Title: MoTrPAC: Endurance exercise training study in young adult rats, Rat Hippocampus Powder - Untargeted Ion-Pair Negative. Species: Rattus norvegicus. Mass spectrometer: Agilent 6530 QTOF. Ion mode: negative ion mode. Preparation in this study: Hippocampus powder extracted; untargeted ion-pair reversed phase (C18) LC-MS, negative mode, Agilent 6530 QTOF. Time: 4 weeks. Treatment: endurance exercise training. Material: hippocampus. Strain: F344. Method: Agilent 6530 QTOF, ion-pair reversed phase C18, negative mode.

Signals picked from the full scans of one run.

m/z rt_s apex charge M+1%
849.065 905 1.8e3 - -
421.205 905 1.7e3 - -
727.374 905 1.3e3 - -
934.040 905 1.3e3 - -
668.626 905 1.1e3 - -
542.300 905 1.1e3 - -
568.312 905 1.1e3 - -
718.360 907 2.3e3 - -
1052.571 908 4.0e3 1 59
1137.542 908 3.2e3 1 71
980.945 908 3.1e3 - -
389.279 908 2.8e3 1 32
526.254 908 2.5e3 - -
629.275 908 2.4e3 - -
509.115 908 2.1e3 - -
594.088 908 2.0e3 - -
341.176 908 1.6e3 - -
714.165 908 1.5e3 - -
799.136 908 1.2e3 - -
806.437 908 1.1e3 - -
1017.535 908 1.0e3 - -
983.919 909 4.1e3 - -
1152.073 909 3.5e3 - -
956.045 909 3.2e3 1 41
809.539 909 3.0e3 - -
607.215 909 2.7e3 1 33
834.467 909 2.6e3 1 62
511.255 909 2.0e3 - -
667.571 909 1.7e3 - -
589.343 909 1.7e3 - -
1004.541 909 1.6e3 - -
919.439 909 1.5e3 - -
1089.514 909 1.5e3 - -
388.223 909 1.5e3 - -
468.992 909 1.4e3 - -
718.300 909 1.3e3 - -
1019.074 909 1.3e3 - -
820.452 909 1.0e3 - -
475.293 909 1.0e3 - -
603.358 910 4.3e3 1 42
59.010 910 4.0e3 - -
572.260 910 3.0e3 - -
730.565 910 2.9e3 - -
591.247 910 2.9e3 - -
741.752 910 2.5e3 - -
494.259 910 2.4e3 - -
934.108 910 1.4e3 - -
787.551 910 1.3e3 - -
480.272 910 1.1e3 - -
911.764 913 2.6e3 - -
1166.694 913 2.2e3 - -
340.203 913 2.0e3 - -
570.330 913 1.9e3 - -
733.226 913 1.6e3 - -
607.336 913 1.4e3 - -
589.387 913 1.4e3 - -
741.395 913 1.2e3 - -
502.293 913 1.1e3 - -
729.396 913 1.1e3 - -
823.614 913 9.6e2 - -
1008.224 914 4.5e3 1 37
924.369 914 4.5e3 1 38
546.304 914 4.2e3 - -
716.256 914 2.6e3 - -
656.831 914 2.2e3 - -
670.393 914 2.0e3 1 53
648.250 914 1.9e3 - -
801.235 914 1.9e3 - -
469.284 914 1.7e3 - -
543.326 914 1.7e3 - -
971.188 914 1.5e3 - -
903.181 914 1.4e3 - -
432.216 914 1.4e3 - -
758.346 914 1.3e3 - -
549.319 914 1.2e3 1 52
886.212 914 1.2e3 - -
727.643 914 1.2e3 1 60
747.339 914 1.2e3 - -
312.173 914 1.2e3 - -
723.383 914 1.2e3 - -
493.336 914 1.1e3 - -
497.312 914 1.1e3 - -
720.410 914 1.1e3 - -
630.516 914 1.1e3 - -
687.385 915 4.7e3 - -
563.272 915 4.1e3 - -
1104.684 915 2.8e3 1 71
1178.178 915 2.6e3 1 23
1093.202 915 2.6e3 1 39
527.337 915 2.4e3 - -
481.330 915 2.4e3 1 50
458.350 915 1.8e3 - -
461.318 915 1.6e3 - -
760.428 915 1.6e3 - -
1189.658 915 1.4e3 - -
1027.317 915 1.4e3 - -
460.283 915 1.4e3 - -
566.346 915 1.2e3 - -
390.001 915 9.6e2 - -
673.370 916 3.0e3 1 45
